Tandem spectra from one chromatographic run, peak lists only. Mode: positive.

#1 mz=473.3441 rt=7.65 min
m/z,intensidade
113.059,10
119.051,10
133.098,10
147.112,12
149.130,14
194.084,12
205.083,11
229.124,10
285.033,13
311.124,10
337.180,11
363.256,10
435.154,14
473.342,100

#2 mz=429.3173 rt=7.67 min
m/z,intensidade
89.009,10
98.985,10
109.102,10
124.040,9
132.102,12
135.080,10
135.112,9
144.950,9
200.076,11
245.109,11
324.328,15
327.075,15
410.308,9
429.318,100

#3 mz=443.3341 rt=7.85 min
m/z,intensidade
124.111,9
161.130,11
163.021,9
187.152,9
198.221,12
253.175,19
269.978,9
283.264,18
284.260,11
293.219,12
329.241,11
340.319,15
426.362,9
443.335,100

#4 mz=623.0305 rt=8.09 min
m/z,intensidade
115.085,18
135.082,22
139.167,21
154.096,19
291.995,21
352.323,19
411.987,20
415.971,24
477.990,25
478.069,21
540.007,62
543.019,18
620.445,20
623.026,100

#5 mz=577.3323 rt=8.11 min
m/z,intensidade
101.075,10
116.975,10
149.022,21
160.045,10
261.146,8
379.087,8
379.170,100
380.171,21
381.180,8
407.199,51
408.200,12
506.330,8
541.446,8
575.412,25

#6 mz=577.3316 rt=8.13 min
m/z,intensidade
104.993,14
184.073,9
210.072,8
233.119,22
261.137,10
264.269,9
379.171,100
380.172,27
407.201,57
407.252,8
408.203,10
424.309,8
575.414,15
577.328,22

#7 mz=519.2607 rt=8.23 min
m/z,intensidade
129.135,11
157.034,11
251.046,18
264.031,9
289.139,9
291.289,10
307.113,15
331.209,10
363.173,23
364.168,9
391.004,9
423.273,12
445.431,12
519.261,100

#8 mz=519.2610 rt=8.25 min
m/z,intensidade
62.072,12
136.073,10
163.120,10
166.086,12
208.787,11
211.091,11
254.861,14
297.192,11
308.108,12
364.177,21
371.283,9
385.212,11
517.337,19
519.260,100

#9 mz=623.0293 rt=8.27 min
m/z,intensidade
96.125,24
133.089,33
175.154,21
184.073,23
311.264,23
393.978,42
413.980,22
475.984,48
477.996,21
519.262,26
540.006,51
540.996,39
558.019,27
623.031,100

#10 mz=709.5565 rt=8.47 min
m/z,intensidade
89.021,15
135.110,11
143.106,11
184.073,16
219.193,13
257.106,14
296.335,15
353.264,100
379.281,43
380.289,20
381.277,12
408.208,11
464.275,11
564.505,19

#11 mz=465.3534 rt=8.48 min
m/z,intensidade
84.085,16
89.060,16
111.041,15
184.076,18
204.111,17
282.756,14
311.292,29
312.296,20
326.168,17
328.322,15
353.227,19
354.243,18
368.348,34
465.351,100

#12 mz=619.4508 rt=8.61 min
m/z,intensidade
83.095,53
117.092,63
119.094,45
137.109,55
186.204,48
200.118,49
233.177,100
234.176,47
255.235,49
302.859,53
490.294,60
540.012,50
561.289,45
604.589,71

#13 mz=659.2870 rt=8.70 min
m/z,intensidade
125.001,14
136.063,13
184.078,16
235.117,15
265.253,13
329.219,15
355.134,12
355.318,12
439.198,12
460.279,13
495.266,15
551.333,12
642.312,12
659.284,100

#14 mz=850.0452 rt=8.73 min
m/z,intensidade
86.100,15
184.071,12
197.151,11
319.212,14
461.350,13
564.999,13
583.971,12
589.479,14
589.658,12
599.113,13
786.077,12
807.997,100
808.998,23
847.154,12

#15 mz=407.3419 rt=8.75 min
m/z,intensidade
95.085,11
96.079,11
98.107,10
107.089,13
123.115,10
149.026,9
152.982,10
182.085,14
199.000,10
209.108,12
264.265,14
349.659,10
352.882,9
407.342,100

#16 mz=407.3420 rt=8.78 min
m/z,intensidade
91.054,9
142.999,10
157.051,9
161.128,9
174.991,8
182.084,11
195.094,9
212.995,8
237.118,10
251.120,10
350.232,10
405.166,11
405.754,9
407.342,100

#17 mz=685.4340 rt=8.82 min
m/z,intensidade
117.094,15
184.075,15
184.902,18
203.098,15
214.093,16
226.044,18
237.225,15
249.203,15
281.180,17
300.060,16
362.151,18
408.345,19
643.153,16
685.435,100

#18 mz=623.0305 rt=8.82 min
m/z,intensidade
95.091,26
123.044,25
255.089,27
264.266,61
283.261,32
328.203,30
334.950,28
393.973,31
456.000,25
477.997,39
540.006,72
558.008,51
621.482,38
623.026,100

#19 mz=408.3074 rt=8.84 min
m/z,intensidade
55.018,66
84.913,54
86.097,57
88.873,82
94.027,66
108.044,85
125.000,91
149.093,58
184.075,100
198.998,54
252.218,54
264.271,61
266.178,79
395.169,54

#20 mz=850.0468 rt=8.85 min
m/z,intensidade
145.085,16
184.075,48
195.141,12
265.246,14
340.290,14
389.166,12
456.338,12
661.613,20
662.625,17
808.005,100
809.000,35
809.619,12
846.558,12
850.045,14

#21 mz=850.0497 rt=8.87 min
m/z,intensidade
87.059,10
155.139,10
159.113,11
184.075,22
184.111,15
286.906,12
311.265,11
339.337,10
504.333,15
599.483,10
670.601,11
808.003,100
808.990,16
809.134,13

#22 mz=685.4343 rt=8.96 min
m/z,intensidade
184.072,13
209.097,9
223.071,9
247.148,11
250.176,10
353.279,13
397.389,11
434.292,9
597.936,14
607.428,12
629.399,11
639.232,10
683.533,10
685.430,100

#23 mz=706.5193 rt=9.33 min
m/z,intensidade
170.866,16
175.136,21
184.073,100
260.165,18
291.218,24
303.212,14
313.273,20
325.273,25
355.070,16
563.500,66
564.509,55
566.511,17
704.459,16
704.568,17

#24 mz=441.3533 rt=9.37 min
m/z,intensidade
124.091,10
128.024,16
147.114,11
179.986,11
191.042,9
203.022,13
224.076,13
277.211,10
327.303,10
328.313,12
342.743,11
357.314,12
377.228,15
441.354,100

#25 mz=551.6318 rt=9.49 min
m/z,intensidade
107.087,18
135.080,19
159.801,17
184.168,15
195.138,20
243.087,17
252.270,19
264.269,100
282.276,29
371.241,15
489.320,19
534.521,18
549.329,16
551.627,63

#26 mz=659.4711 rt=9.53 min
m/z,intensidade
87.045,11
135.093,11
135.110,11
210.113,12
239.238,19
287.215,12
294.845,12
302.800,12
312.164,11
391.282,12
502.495,14
551.319,18
657.364,12
659.472,100

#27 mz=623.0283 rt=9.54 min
m/z,intensidade
176.111,31
184.078,33
247.933,30
252.266,61
264.270,36
351.297,33
393.969,35
415.971,35
455.991,34
475.995,41
477.997,70
540.008,66
558.019,63
623.029,100

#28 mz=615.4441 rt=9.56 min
m/z,intensidade
87.047,7
107.081,6
109.104,7
133.084,7
139.080,6
222.759,9
252.174,7
255.191,6
311.298,7
312.295,10
523.461,7
611.894,7
613.332,9
615.443,100

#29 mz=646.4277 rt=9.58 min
m/z,intensidade
205.086,12
234.151,25
241.120,9
262.146,14
264.269,16
280.158,14
335.357,8
425.333,9
474.281,11
586.396,18
587.412,10
644.406,10
644.470,11
646.431,100

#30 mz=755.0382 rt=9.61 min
m/z,intensidade
117.091,65
157.098,22
175.133,91
184.073,100
215.144,71
233.174,36
270.703,22
273.193,30
302.205,40
331.727,23
353.261,26
423.332,22
505.341,28
613.510,34

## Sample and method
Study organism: Homo sapiens
Instrument: maXis
Preparation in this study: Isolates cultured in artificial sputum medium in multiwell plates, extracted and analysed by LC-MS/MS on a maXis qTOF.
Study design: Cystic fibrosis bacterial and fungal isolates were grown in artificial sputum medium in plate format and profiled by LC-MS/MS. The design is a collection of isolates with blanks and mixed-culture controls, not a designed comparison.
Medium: artificial sputum medium
Material: culture
Project: CF Strains ASM Media
